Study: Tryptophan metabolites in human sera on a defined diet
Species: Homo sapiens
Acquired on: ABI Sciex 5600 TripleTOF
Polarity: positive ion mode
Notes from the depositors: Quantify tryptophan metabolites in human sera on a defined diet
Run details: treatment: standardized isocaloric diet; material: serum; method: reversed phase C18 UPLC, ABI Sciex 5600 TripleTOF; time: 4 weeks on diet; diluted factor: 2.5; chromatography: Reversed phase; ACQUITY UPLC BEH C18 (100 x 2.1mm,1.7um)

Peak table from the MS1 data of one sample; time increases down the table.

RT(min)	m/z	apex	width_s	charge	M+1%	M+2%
3.18	152.085	8.8e2	11	-	-	-
3.26	246.197	3.8e3	9	-	-	-
3.38	185.147	2.8e3	9	-	-	-
3.41	352.353	4.2e3	11	1	38	-
3.45	79.027	1.6e3	30	-	-	-
3.57	158.977	3.4e3	57	1	8	-
3.57	96.969	3.0e3	60	-	-	-
3.57	117.945	1.2e3	60	-	-	-
3.57	89.946	8.1e2	83	-	-	-
3.68	100.084	1.7e3	9	-	-	-
3.72	166.103	1.3e3	7	-	-	-
3.84	130.978	2.0e3	80	1	12	3
3.84	199.117	1.5e3	18	-	-	-
3.95	188.089	1.6e3	11	-	-	-
4.10	169.103	4.1e3	9	1	13	-
4.10	123.091	2.5e3	11	-	-	-
4.33	156.117	2.4e3	11	-	-	-
4.33	139.088	1.3e3	9	-	-	-
4.45	197.149	9.9e2	7	-	-	-
4.53	160.149	9.9e2	16	-	-	-
4.60	180.119	9.4e2	9	-	-	-
4.68	144.115	8.3e2	14	-	-	-
4.79	105.042	5.8e3	7	-	-	-
4.79	217.130	4.2e3	7	-	-	-
4.79	180.083	2.5e3	9	-	-	-
4.79	158.132	9.7e2	9	-	-	-
5.10	187.116	2.9e3	14	-	-	-
5.10	227.114	2.3e3	14	-	-	-
5.14	120.090	1.4e3	14	-	-	-
5.14	114.101	8.9e2	9	-	-	-
5.18	195.101	9.6e3	9	1	13	2
5.41	123.091	1.2e3	7	-	-	-
5.41	169.102	9.7e2	7	-	-	-
5.41	231.147	9.4e2	11	-	-	-
5.56	170.134	1.6e4	7	-	-	-
5.56	227.152	1.2e4	7	-	-	-
5.56	210.132	9.4e3	7	-	-	-
5.56	169.103	1.6e3	9	-	-	-
5.56	123.091	8.1e2	9	-	-	-
5.60	142.136	3.7e3	7	-	-	-
5.60	153.106	3.2e3	9	-	-	-
5.60	135.093	2.1e3	7	-	-	-
5.60	125.107	1.9e3	9	-	-	-
5.60	107.095	8.2e2	9	-	-	-
5.71	227.153	2.4e3	9	-	-	-
5.83	112.965	1.9e3	32	-	-	-
5.83	352.351	1.3e3	9	-	-	-
5.83	145.944	8.7e2	11	-	-	-
5.94	120.091	8.2e2	18	-	-	-
6.02	212.149	1.1e3	11	-	-	-
6.06	194.135	6.0e3	11	1	14	-
6.06	155.122	4.6e3	11	1	15	-
6.06	109.110	2.7e3	11	1	10	-
6.14	172.150	9.5e3	14	1	13	-
6.17	201.133	5.9e3	11	-	-	-
6.17	241.131	4.9e3	11	-	-	-
6.17	186.240	1.1e3	9	-	-	-
6.56	241.131	3.1e3	7	1	17	-
6.75	299.180	2.8e3	7	-	-	-
6.75	153.038	1.7e3	11	-	-	-
6.75	175.051	9.0e2	14	-	-	-
6.75	173.098	8.1e2	11	-	-	-
6.79	183.120	9.8e2	14	-	-	-
6.79	226.039	8.8e2	9	-	-	-
6.86	184.152	6.0e3	9	-	-	-
6.86	156.153	1.2e3	11	-	-	-
6.98	273.197	9.7e2	18	-	-	-
7.09	352.353	8.3e2	60	-	-	-
7.25	233.002	9.7e2	7	1	19	-
7.25	132.056	9.1e2	12	-	-	-
7.28	185.133	1.2e3	9	-	-	-
7.40	195.120	1.0e3	7	-	-	-
7.44	215.151	4.8e3	11	1	23	-
7.44	171.119	3.2e3	7	-	-	-
7.44	283.083	2.3e3	7	1	31	-
7.44	125.107	2.3e3	7	-	-	-
7.44	273.200	1.9e3	9	-	-	-
7.44	97.109	9.4e2	7	-	-	-
7.51	255.149	5.5e3	14	1	21	-
7.51	235.167	3.1e3	7	-	-	-
7.51	233.164	1.8e3	11	-	-	-
7.51	196.153	1.1e3	14	-	-	-
7.51	327.114	1.0e3	9	-	-	-
7.51	286.083	8.0e2	9	-	-	-
7.55	310.238	2.9e3	12	-	-	-
7.63	186.168	5.7e3	9	1	12	-
7.63	208.153	4.1e3	9	1	15	-
7.63	169.139	2.9e3	9	1	14	-
7.63	300.180	1.1e3	16	1	24	-
7.67	273.200	1.3e4	7	-	-	-
7.67	313.198	1.3e4	7	-	-	-
7.67	255.186	9.3e3	9	-	-	-
7.67	318.229	2.5e3	7	-	-	-
7.67	211.155	8.1e2	12	-	-	-
8.01	299.179	1.3e3	21	-	-	-
8.13	302.267	1.7e3	7	-	-	-
8.17	198.169	1.7e4	7	-	-	-
8.17	238.167	7.7e3	7	-	-	-
8.17	216.182	3.5e3	7	-	-	-
8.36	139.125	1.7e3	11	-	-	-
8.36	278.205	1.1e3	11	-	-	-
8.47	333.184	3.1e3	14	-	-	-
8.55	299.173	1.7e3	14	-	-	-
8.55	341.133	1.0e3	14	-	-	-
8.59	331.244	2.4e3	14	-	-	-
8.59	327.217	1.3e3	7	-	-	-
8.63	313.197	9.7e2	16	-	-	-
8.66	229.168	3.5e4	9	-	-	-
8.66	269.166	2.6e4	9	-	-	-
8.66	230.172	1.4e4	9	1	19	2
8.66	270.169	1.0e4	14	1	22	1
8.66	171.119	7.5e3	9	1	17	-
8.66	247.181	7.4e3	11	1	17	-
8.66	300.101	4.8e3	9	-	-	-
8.66	125.107	3.0e3	11	-	-	-
8.66	285.137	2.0e3	14	-	-	-
8.66	211.155	2.0e3	16	1	12	-
8.66	97.108	1.1e3	7	-	-	-
8.70	234.172	3.3e3	9	-	-	-
8.70	195.158	1.2e3	9	-	-	-
8.74	210.171	1.5e3	9	-	-	-
8.78	200.186	1.2e3	16	-	-	-
8.78	291.151	9.3e2	18	-	-	-
8.78	185.136	8.9e2	9	-	-	-
8.82	171.118	4.1e3	7	-	-	-
8.82	301.105	1.3e3	16	-	-	-
8.93	314.268	1.5e3	11	-	-	-
8.97	311.268	8.8e2	14	-	-	-
9.05	147.130	1.1e3	11	-	-	-
9.09	200.185	1.0e4	11	1	15	-
9.09	222.170	9.9e3	11	1	16	-
9.09	183.157	4.3e3	11	1	15	-
9.09	165.143	1.3e3	11	-	-	-
9.09	240.183	1.1e3	11	-	-	-
9.20	186.077	9.5e2	32	-	-	-
9.20	119.096	8.2e2	7	-	-	-
9.32	212.186	2.9e4	7	-	-	-
9.32	252.185	1.4e4	7	-	-	-
9.32	194.173	2.7e3	7	-	-	-
9.32	295.186	1.9e3	14	-	-	-
9.39	223.118	4.1e3	7	-	-	-
9.39	201.133	1.6e3	9	-	-	-
9.51	352.287	8.2e2	32	1	32	-
9.55	292.221	1.5e3	14	-	-	-
9.55	234.171	9.0e2	16	-	-	-
9.58	301.236	1.2e3	16	-	-	-
9.66	157.101	1.2e3	7	-	-	-
9.70	283.184	1.7e4	7	-	-	-
9.70	243.186	1.2e4	7	1	18	-
9.70	261.198	5.4e3	9	1	15	-
9.74	288.222	1.8e3	16	-	-	-
9.74	229.168	1.3e3	9	-	-	-
9.74	358.151	9.3e2	18	1	35	-
9.78	347.271	2.8e4	9	-	-	-
9.78	325.286	1.9e4	9	-	-	-
9.85	327.216	8.2e3	14	1	27	-
9.89	243.186	8.9e3	7	-	-	-
9.89	283.184	8.0e3	14	1	25	-
9.89	287.218	5.8e3	7	-	-	-
9.89	314.118	1.7e3	23	-	-	-
9.93	241.217	4.2e4	9	-	-	-
9.93	263.202	2.7e4	9	-	-	-
9.93	214.203	6.2e3	9	-	-	-
9.93	224.189	4.2e3	9	-	-	-
10.01	185.136	1.9e3	14	-	-	-
10.01	125.107	1.0e3	9	-	-	-
10.04	285.250	1.5e3	14	1	30	-
10.12	393.320	9.1e2	12	-	-	-
10.27	295.185	1.1e3	18	-	-	-
10.27	334.274	8.9e2	30	-	-	-
10.27	350.272	8.3e2	11	1	28	-
10.39	277.072	1.9e4	7	-	-	-
10.39	237.136	4.3e3	7	-	-	-
10.39	215.150	2.5e3	7	-	-	-
10.39	330.303	1.3e3	9	-	-	-
10.39	315.171	1.0e3	14	-	-	-
10.43	214.203	2.4e4	11	1	16	2
10.43	236.188	2.3e4	11	1	16	-
10.43	197.174	6.6e3	11	-	-	-
10.43	179.161	3.2e3	11	1	19	-
10.43	254.201	2.3e3	11	-	-	-
10.43	161.148	2.1e3	9	-	-	-
10.43	213.169	1.3e3	11	-	-	-
10.47	226.204	1.7e4	7	1	21	-
10.47	266.202	9.0e3	7	-	-	-
10.47	359.276	1.6e3	9	-	-	-
10.50	368.285	1.3e3	12	-	-	-
10.50	208.191	1.3e3	7	-	-	-
10.54	387.247	1.1e3	25	-	-	-
10.62	361.289	5.8e3	9	1	21	-
10.62	355.251	1.7e3	18	-	-	-
10.70	339.304	2.7e3	11	-	-	-
10.73	427.244	2.0e3	18	-	-	-
10.73	369.233	1.9e3	14	-	-	-
10.77	342.305	9.1e2	18	1	28	-
10.81	171.118	1.5e4	7	-	-	-
10.81	328.135	8.8e3	9	-	-	-
10.81	239.190	7.1e3	7	-	-	-
10.81	320.280	4.9e3	9	-	-	-
10.81	313.176	4.7e3	9	-	-	-
10.81	319.186	2.3e3	11	-	-	-
10.81	125.107	2.2e3	7	-	-	-
10.81	221.177	2.0e3	9	-	-	-
10.81	333.140	1.3e3	7	-	-	-
10.85	297.200	9.9e4	7	1	28	7
10.85	257.202	9.2e4	7	1	30	-
10.85	275.216	6.0e4	7	1	32	5
10.85	54.012	1.5e4	92	-	-	-
10.93	181.104	1.2e3	9	-	-	-
10.93	308.255	8.0e2	18	-	-	-
11.00	246.179	2.1e3	11	1	16	-
11.00	341.233	1.7e3	11	-	-	-
11.00	407.336	1.4e3	11	-	-	-
11.00	215.150	1.3e3	11	-	-	-
11.00	367.340	1.1e3	9	1	24	-
11.00	342.304	9.9e2	18	-	-	-
11.04	455.281	9.1e2	9	1	48	-
11.04	415.283	8.0e2	18	-	-	-
11.08	257.204	1.5e4	9	1	16	-
11.08	297.202	1.3e4	9	1	16	-
11.08	324.216	3.7e3	11	1	26	4
11.08	228.220	1.4e3	9	-	-	-
11.08	328.135	1.4e3	16	-	-	-
11.08	373.318	1.1e3	16	-	-	-
11.08	355.306	9.6e2	9	-	-	-
11.12	299.268	1.6e3	9	1	16	-
11.16	336.290	2.3e3	12	-	-	-
11.16	283.184	2.0e3	14	-	-	-
11.16	296.292	1.5e3	9	-	-	-
11.19	262.207	3.2e3	7	-	-	-
11.27	213.171	1.0e3	9	-	-	-
11.35	278.203	2.7e3	14	-	-	-
11.35	448.359	1.9e3	14	-	-	-
11.35	412.334	1.7e3	16	-	-	-
11.50	311.182	1.3e3	9	-	-	-
11.54	441.264	4.4e3	16	1	23	5
11.54	485.295	2.8e3	11	1	26	-
11.54	401.266	1.3e3	16	-	-	-
11.54	445.296	1.3e3	14	-	-	-
11.58	336.290	4.1e3	21	1	27	-
11.58	240.223	3.7e3	9	-	-	-
11.58	296.293	2.9e3	16	-	-	-
11.62	375.306	6.8e3	9	1	27	-
11.62	353.321	3.9e3	9	-	-	-
11.62	469.298	1.3e3	9	-	-	-
11.62	158.170	1.2e3	7	-	-	-
11.65	344.320	3.8e3	7	-	-	-
11.65	310.273	1.3e3	11	1	28	-
11.69	228.220	9.2e3	9	1	18	2
11.69	250.206	9.0e3	9	1	18	-
11.69	211.191	1.6e3	9	-	-	-
11.69	193.179	1.2e3	9	1	21	-
11.69	268.219	1.1e3	9	-	-	-
11.73	229.168	2.3e3	9	1	23	-
11.77	355.251	2.3e4	14	1	24	-
11.77	315.253	1.1e4	14	1	23	-
11.77	252.223	1.5e3	9	-	-	-
11.77	354.303	1.4e3	7	-	-	-
11.77	378.330	9.9e2	11	-	-	-
11.81	336.290	5.2e3	9	1	22	-
11.81	296.293	3.1e3	7	1	24	-
11.81	292.222	1.8e3	9	1	26	-
11.81	383.250	1.1e3	23	-	-	-
11.81	421.355	9.8e2	11	1	30	-
11.81	369.232	9.4e2	11	1	24	-
11.81	270.236	8.3e2	11	-	-	-
11.85	145.136	4.1e3	7	-	-	-
11.85	469.298	2.9e3	9	-	-	-
11.85	429.301	2.5e3	16	-	-	-
11.85	257.099	2.0e3	9	-	-	-
11.85	447.312	1.3e3	12	-	-	-
11.88	289.234	5.2e3	7	1	25	-
11.88	185.136	9.0e2	12	-	-	-
11.92	311.219	1.8e4	7	1	19	-
11.92	271.221	1.0e4	7	-	-	-
11.92	395.298	3.4e3	14	-	-	-
11.92	411.248	1.6e3	16	-	-	-
11.96	264.223	1.0e3	14	-	-	-
12.00	277.172	1.7e3	9	-	-	-
12.00	262.207	1.0e3	16	-	-	-
12.04	336.289	5.0e3	9	-	-	-
12.04	455.280	4.1e3	9	1	39	7
12.04	296.292	2.4e3	9	-	-	-
12.04	291.236	2.2e3	12	-	-	-
12.04	313.285	1.8e3	7	-	-	-
12.04	415.283	1.6e3	11	-	-	-
12.04	299.173	8.0e2	11	-	-	-
12.08	338.234	2.1e3	9	1	29	-
12.11	389.324	1.0e4	7	-	-	-
12.11	367.340	5.1e3	7	-	-	-
12.11	271.221	1.8e3	9	-	-	-
12.11	311.219	1.6e3	11	-	-	-
12.15	334.274	6.0e3	14	-	-	-
12.15	411.248	5.2e3	7	-	-	-
12.15	309.167	1.8e3	9	-	-	-
12.15	257.203	1.7e3	14	-	-	-
12.15	312.289	1.6e3	9	-	-	-
12.19	276.224	2.4e3	12	-	-	-
12.19	370.341	8.8e2	14	-	-	-
12.23	483.316	9.6e3	7	-	-	-
12.23	444.322	2.5e3	12	-	-	-
12.23	149.037	1.9e3	9	-	-	-
12.23	303.239	8.7e2	12	-	-	-
12.27	389.323	8.7e3	11	1	27	-
12.27	367.339	2.9e3	11	-	-	-
12.27	324.220	8.6e2	14	-	-	-
12.31	403.315	9.1e2	11	1	22	-
12.31	447.347	8.1e2	21	-	-	-
12.34	254.240	4.3e3	9	-	-	-
12.34	397.265	1.7e3	9	-	-	-
12.34	296.293	8.7e2	14	-	-	-
12.38	350.272	3.5e3	16	-	-	-
12.38	352.287	2.9e3	18	-	-	-
12.42	229.169	4.8e3	7	-	-	-
12.42	251.153	1.2e3	11	-	-	-
12.42	255.240	9.2e2	23	-	-	-
12.46	373.318	1.4e4	7	1	26	-
12.46	355.305	1.0e4	7	1	29	-
12.46	369.269	6.6e3	11	1	24	-
12.46	329.271	2.8e3	14	-	-	-
12.46	391.331	2.2e3	14	-	-	-
12.46	425.265	2.1e3	12	-	-	-
12.46	237.174	1.3e3	14	-	-	-
12.46	332.258	1.2e3	9	-	-	-
12.46	392.335	9.6e2	18	-	-	-
12.54	242.238	7.1e3	7	1	17	-
12.54	264.223	6.5e3	9	-	-	-
12.54	429.300	5.1e3	9	1	26	-
12.54	469.297	5.0e3	9	1	27	-
12.54	372.355	4.6e3	9	-	-	-
12.54	387.331	2.6e3	9	-	-	-
12.54	225.208	8.4e2	9	-	-	-
12.57	325.235	1.4e4	7	1	28	-
12.57	432.362	1.2e4	9	1	34	-
12.57	285.238	1.1e4	7	-	-	-
12.57	414.349	9.7e3	14	-	-	-
12.57	303.251	6.6e3	9	-	-	-
12.57	276.224	4.7e3	18	-	-	-
12.57	472.361	4.1e3	14	-	-	-
12.57	236.226	1.9e3	16	-	-	-
12.57	219.197	8.8e2	21	-	-	-
12.61	334.274	6.9e3	11	1	19	-
12.61	358.324	2.1e3	16	-	-	-
12.61	312.289	1.5e3	14	1	24	-
12.61	381.356	1.1e3	11	-	-	-
12.69	403.341	2.2e3	14	-	-	-
12.69	257.202	1.5e3	11	-	-	-
12.69	349.030	1.0e3	7	-	-	-
12.69	249.211	8.8e2	14	-	-	-
12.73	450.376	9.5e3	14	1	39	-
12.73	251.156	7.6e3	9	-	-	-
12.73	286.176	7.0e3	14	-	-	-
12.73	209.140	6.8e3	7	-	-	-
12.73	287.180	2.7e3	11	-	-	-
12.73	473.361	1.7e3	18	-	-	-
12.73	279.263	9.0e2	18	-	-	-
12.73	328.287	8.9e2	18	-	-	-
12.73	324.327	8.0e2	14	-	-	-
12.77	378.287	1.2e4	18	1	19	-
12.77	483.315	6.6e3	9	-	-	-
12.77	443.318	5.1e3	9	-	-	-
12.77	229.168	5.1e3	9	-	-	-
12.77	338.306	4.0e3	21	-	-	-
12.77	316.321	2.7e3	9	-	-	-
12.77	311.219	2.6e3	7	-	-	-
12.77	411.285	1.6e3	9	-	-	-
12.77	461.332	8.7e2	16	-	-	-
12.80	308.161	2.9e3	11	1	30	-
12.84	383.285	6.7e4	7	-	-	-
12.84	268.257	2.3e3	9	1	26	-
12.84	308.255	1.0e3	11	-	-	-
12.88	280.296	1.1e3	14	-	-	-
12.88	417.333	8.8e2	14	-	-	-
12.88	252.260	8.7e2	18	-	-	-
12.92	423.334	6.6e3	7	-	-	-
12.92	401.349	4.1e3	18	-	-	-
12.92	395.374	3.2e3	11	1	24	-
12.92	342.319	2.0e3	34	2	44	-
12.92	366.269	1.6e3	32	1	35	-
12.92	461.363	1.2e3	11	1	30	-
12.92	68.016	1.2e3	30	-	-	-
12.92	339.308	1.0e3	30	-	-	-
12.92	214.203	8.9e2	14	-	-	-
12.96	122.107	1.3e3	32	-	-	-
12.96	373.316	9.5e2	16	-	-	-
13.00	357.321	7.0e3	7	-	-	-
13.00	296.292	3.6e3	18	-	-	-
13.00	56.053	1.3e3	18	-	-	-
13.00	239.188	8.6e2	14	-	-	-
13.03	256.255	1.1e4	11	1	25	-
13.03	278.240	7.7e3	9	-	-	-
13.03	339.254	4.8e3	9	1	23	-
13.03	298.308	3.8e3	14	-	-	-
13.03	431.315	3.4e3	11	-	-	-
13.03	316.320	2.8e3	11	-	-	-
13.03	317.268	1.7e3	18	-	-	-
13.03	475.347	1.6e3	9	-	-	-
13.03	267.186	1.5e3	11	-	-	-
13.03	239.226	1.5e3	14	-	-	-
13.03	221.213	1.2e3	11	-	-	-
